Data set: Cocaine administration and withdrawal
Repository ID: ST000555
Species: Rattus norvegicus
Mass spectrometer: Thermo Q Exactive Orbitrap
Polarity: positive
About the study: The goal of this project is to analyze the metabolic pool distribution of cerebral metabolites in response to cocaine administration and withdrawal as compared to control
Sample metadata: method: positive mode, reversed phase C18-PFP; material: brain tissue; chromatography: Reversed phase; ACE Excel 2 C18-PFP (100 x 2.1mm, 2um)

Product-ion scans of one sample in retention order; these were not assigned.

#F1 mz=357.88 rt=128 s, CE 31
154.15 = 49
196.15 = 1000
240.09 = 53
245.12 = 81
259.27 = 111
260.31 = 53
267.97 = 64
269.16 = 686
270.10 = 77
271.02 = 52
297.18 = 68
298.23 = 177
299.17 = 66
311.06 = 151
312.18 = 129
316.24 = 85
325.04 = 88
326.18 = 167
333.56 = 80
334.71 = 67
339.10 = 197
340.10 = 290
341.20 = 73
342.56 = 66
343.62 = 66
347.01 = 54
348.25 = 95
349.09 = 109

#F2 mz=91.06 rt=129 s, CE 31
56.98 = 24
58.23 = 64
59.04 = 562
62.18 = 72
63.17 = 178
70.27 = 22
72.18 = 1000
73.07 = 251
73.95 = 69

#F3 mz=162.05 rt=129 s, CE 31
73.05 = 38
87.17 = 131
88.95 = 28
91.12 = 61
95.02 = 33
99.07 = 34
101.10 = 37
104.55 = 34
105.16 = 61
114.05 = 28
115.16 = 214
116.11 = 184
117.17 = 591
118.08 = 73
119.11 = 247
121.16 = 35
125.10 = 47
129.19 = 159
130.06 = 420
131.30 = 81
132.08 = 266
133.16 = 286
134.16 = 239
135.05 = 114
143.03 = 483
144.01 = 297
145.12 = 1000
162.09 = 399

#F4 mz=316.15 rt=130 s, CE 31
270.12 = 1000
271.13 = 127

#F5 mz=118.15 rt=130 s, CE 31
72.09 = 1000
100.08 = 22

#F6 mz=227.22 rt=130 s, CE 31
100.22 = 61
209.16 = 1000
210.27 = 34

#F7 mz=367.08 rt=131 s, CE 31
229.17 = 123
271.10 = 35
331.15 = 118
349.16 = 1000

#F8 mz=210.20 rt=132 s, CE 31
191.18 = 180
192.21 = 1000
193.13 = 287

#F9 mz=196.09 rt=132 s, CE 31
137.07 = 415
154.05 = 1000
163.91 = 54
179.11 = 68

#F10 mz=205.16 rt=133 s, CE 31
188.19 = 1000

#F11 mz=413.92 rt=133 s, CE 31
146.10 = 33
188.10 = 309
191.11 = 57
192.11 = 172
193.22 = 71
205.09 = 888
210.07 = 1000

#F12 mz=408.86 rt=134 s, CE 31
146.18 = 20
188.14 = 282
205.10 = 1000

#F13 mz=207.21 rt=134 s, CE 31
188.27 = 36
189.11 = 1000
190.10 = 265

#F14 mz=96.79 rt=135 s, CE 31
69.28 = 575
79.35 = 1000

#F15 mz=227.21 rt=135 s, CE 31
100.14 = 63
117.23 = 21
209.20 = 1000
210.17 = 24

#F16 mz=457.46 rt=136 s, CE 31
152.15 = 67
156.03 = 59
171.12 = 82
199.17 = 103
223.10 = 283
224.19 = 36
275.20 = 69
292.27 = 20
293.18 = 49
342.44 = 58
351.40 = 470
365.36 = 23
383.09 = 63
393.25 = 95
406.40 = 21
411.15 = 200
412.17 = 34
426.24 = 40
435.41 = 41
439.51 = 109
448.46 = 1000
449.40 = 43

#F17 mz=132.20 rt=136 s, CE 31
86.15 = 1000

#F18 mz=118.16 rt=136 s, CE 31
72.11 = 1000
100.05 = 21

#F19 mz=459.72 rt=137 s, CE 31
156.15 = 628
157.14 = 43
341.19 = 39
356.14 = 47
358.42 = 44
368.07 = 424
368.74 = 85
376.64 = 39
377.32 = 126
389.19 = 28
393.57 = 34
394.73 = 52
406.86 = 40
411.70 = 73
412.41 = 173
413.20 = 59
414.21 = 36
427.36 = 216
437.64 = 30
438.30 = 43
442.35 = 40
443.16 = 416
443.98 = 55
445.97 = 447
449.34 = 58
450.55 = 1000
451.39 = 93
459.81 = 38

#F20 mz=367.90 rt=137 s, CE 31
236.04 = 45
269.02 = 69
303.70 = 88
304.36 = 24
338.28 = 24
353.43 = 1000
354.34 = 52

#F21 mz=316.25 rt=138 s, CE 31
102.11 = 1000
115.14 = 35
123.13 = 239
128.23 = 38
133.12 = 25
184.10 = 66
254.95 = 24

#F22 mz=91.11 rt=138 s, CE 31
57.02 = 51
59.18 = 1000
60.94 = 60
63.15 = 281
72.16 = 569
73.14 = 531
74.19 = 140
91.17 = 71

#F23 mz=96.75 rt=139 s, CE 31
55.15 = 297
67.23 = 40
69.12 = 647
79.04 = 1000
88.14 = 39

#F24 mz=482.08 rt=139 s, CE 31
175.25 = 98
228.06 = 49
241.21 = 61
258.12 = 60
276.32 = 41
288.13 = 41
364.78 = 65
365.46 = 40
373.26 = 96
385.46 = 33
407.79 = 40
413.29 = 39
416.37 = 51
422.01 = 112
427.32 = 37
441.43 = 39
442.39 = 98
444.26 = 54
448.00 = 39
455.35 = 65
461.49 = 156
462.34 = 44
464.42 = 84
467.28 = 1000
469.78 = 278
470.41 = 281
471.21 = 79
475.96 = 114

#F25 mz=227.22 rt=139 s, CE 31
100.15 = 66
209.17 = 1000
210.21 = 35

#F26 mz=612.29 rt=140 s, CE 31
280.15 = 180
356.02 = 49
377.17 = 82
409.12 = 64
438.45 = 49
451.29 = 92
483.15 = 124
490.25 = 134
508.27 = 208
509.33 = 58
526.65 = 163
549.29 = 71
550.36 = 60
551.49 = 126
554.65 = 187
556.61 = 208
557.56 = 72
560.40 = 99
561.05 = 148
563.67 = 56
565.64 = 57
566.59 = 50
569.19 = 235
570.02 = 180
574.80 = 1000
592.10 = 78
594.40 = 323
600.40 = 766

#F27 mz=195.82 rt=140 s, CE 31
133.12 = 22
153.07 = 20
154.13 = 26
163.90 = 1000
167.08 = 39
177.08 = 51
178.07 = 49

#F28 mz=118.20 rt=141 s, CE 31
72.15 = 1000

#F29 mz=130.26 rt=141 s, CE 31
57.11 = 160
74.19 = 1000
75.15 = 29
130.18 = 433

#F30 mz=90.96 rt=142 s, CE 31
59.15 = 350
60.80 = 64
63.14 = 135
71.21 = 97
72.08 = 1000
73.19 = 423
74.26 = 73

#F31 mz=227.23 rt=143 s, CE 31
100.14 = 64
117.21 = 21
209.18 = 1000
210.19 = 45

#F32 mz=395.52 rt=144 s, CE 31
153.08 = 125
156.01 = 103
225.26 = 663
227.15 = 38
264.78 = 56
274.72 = 134
275.50 = 61
282.75 = 42
293.12 = 76
310.26 = 56
314.47 = 47
315.26 = 121
332.23 = 166
348.86 = 63
350.18 = 1000
351.18 = 181
352.32 = 40
357.90 = 120
362.16 = 164
363.38 = 55
368.32 = 60
371.24 = 89
372.16 = 56
376.24 = 91
377.28 = 146
378.27 = 64
385.65 = 48
386.49 = 370

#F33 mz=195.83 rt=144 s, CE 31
163.93 = 1000
167.12 = 21
177.09 = 45
178.06 = 44
179.11 = 36

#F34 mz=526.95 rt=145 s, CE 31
377.24 = 22
414.40 = 20
423.31 = 39
441.31 = 31
475.25 = 60
481.13 = 38
483.88 = 51
490.23 = 62
506.99 = 23
508.32 = 42
514.92 = 1000

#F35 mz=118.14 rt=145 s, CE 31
72.10 = 1000

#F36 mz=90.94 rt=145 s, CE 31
58.99 = 245
61.94 = 419
63.23 = 35
72.06 = 1000
73.29 = 304
90.93 = 59

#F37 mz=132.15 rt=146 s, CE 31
86.14 = 1000

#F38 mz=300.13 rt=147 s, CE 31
283.16 = 1000

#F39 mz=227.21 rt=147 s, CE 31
100.14 = 61
114.17 = 39
117.21 = 22
209.17 = 1000
210.23 = 33

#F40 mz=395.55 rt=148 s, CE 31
153.16 = 130
156.16 = 175
175.72 = 58
225.26 = 740
226.38 = 56
264.82 = 45
274.94 = 190
282.74 = 29
293.33 = 43
294.31 = 41
310.12 = 33
314.33 = 48
315.17 = 95
332.13 = 136
333.09 = 28
338.31 = 33
349.01 = 27
350.18 = 1000
351.27 = 190
352.31 = 49
358.46 = 38
361.99 = 99
371.46 = 38
372.61 = 29
376.18 = 27
377.19 = 104
378.17 = 72
386.71 = 279

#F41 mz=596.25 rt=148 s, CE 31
341.37 = 31
394.81 = 31
403.95 = 56
452.26 = 119
452.92 = 68
460.60 = 1000
461.44 = 49
487.79 = 321
488.55 = 194
493.13 = 121
501.96 = 872
503.00 = 87
525.91 = 207
542.64 = 24
583.20 = 37

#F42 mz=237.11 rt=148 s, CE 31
162.06 = 1000

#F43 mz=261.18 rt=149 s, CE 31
86.14 = 287
132.09 = 1000
198.20 = 43
243.11 = 56
244.13 = 249

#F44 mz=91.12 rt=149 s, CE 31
59.18 = 712
62.00 = 82
63.18 = 125
72.09 = 1000
73.09 = 821
74.25 = 174
91.02 = 542

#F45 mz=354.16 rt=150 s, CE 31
178.15 = 106
236.09 = 38
251.12 = 43
278.97 = 43
291.12 = 49
297.05 = 65
308.10 = 1000
309.12 = 125
318.06 = 54
319.14 = 54
336.02 = 87
337.10 = 452
338.07 = 55

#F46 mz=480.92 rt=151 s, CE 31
226.11 = 35
248.27 = 117
251.18 = 31
266.10 = 155
267.23 = 25
341.27 = 50
351.21 = 66
379.20 = 217
380.21 = 44
389.39 = 29
413.15 = 55
415.82 = 57
418.91 = 163
422.72 = 118
423.36 = 50
431.66 = 44
432.27 = 648
438.28 = 1000
440.26 = 122
441.33 = 28
444.12 = 34
446.43 = 50
451.18 = 55
451.81 = 39
455.83 = 628
459.76 = 25
461.84 = 46
469.19 = 504

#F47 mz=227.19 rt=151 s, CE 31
100.21 = 61
209.21 = 1000
210.27 = 42

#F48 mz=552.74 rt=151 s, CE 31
156.19 = 31
165.17 = 117
214.13 = 23
242.05 = 151
248.07 = 24
259.11 = 354
260.10 = 56
276.10 = 1000
277.15 = 168
440.65 = 32
483.98 = 347
488.76 = 21
498.40 = 53
500.94 = 29
511.46 = 157
515.83 = 30
533.46 = 23
539.60 = 35
541.47 = 37
543.89 = 423
544.69 = 81

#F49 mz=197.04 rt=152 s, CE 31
70.09 = 43
124.10 = 46
141.14 = 28
151.12 = 84
163.98 = 161
164.93 = 35
169.25 = 179
178.25 = 104
179.07 = 1000
180.17 = 42

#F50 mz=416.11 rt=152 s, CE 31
343.12 = 42
398.99 = 1000

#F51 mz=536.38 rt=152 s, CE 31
156.23 = 26
377.20 = 22
437.47 = 64
449.23 = 20
450.40 = 36
478.51 = 71
484.79 = 81
490.30 = 83
491.19 = 23
493.47 = 84
508.39 = 30
509.47 = 21
515.00 = 26
518.36 = 20
520.99 = 46
523.67 = 28
524.33 = 1000
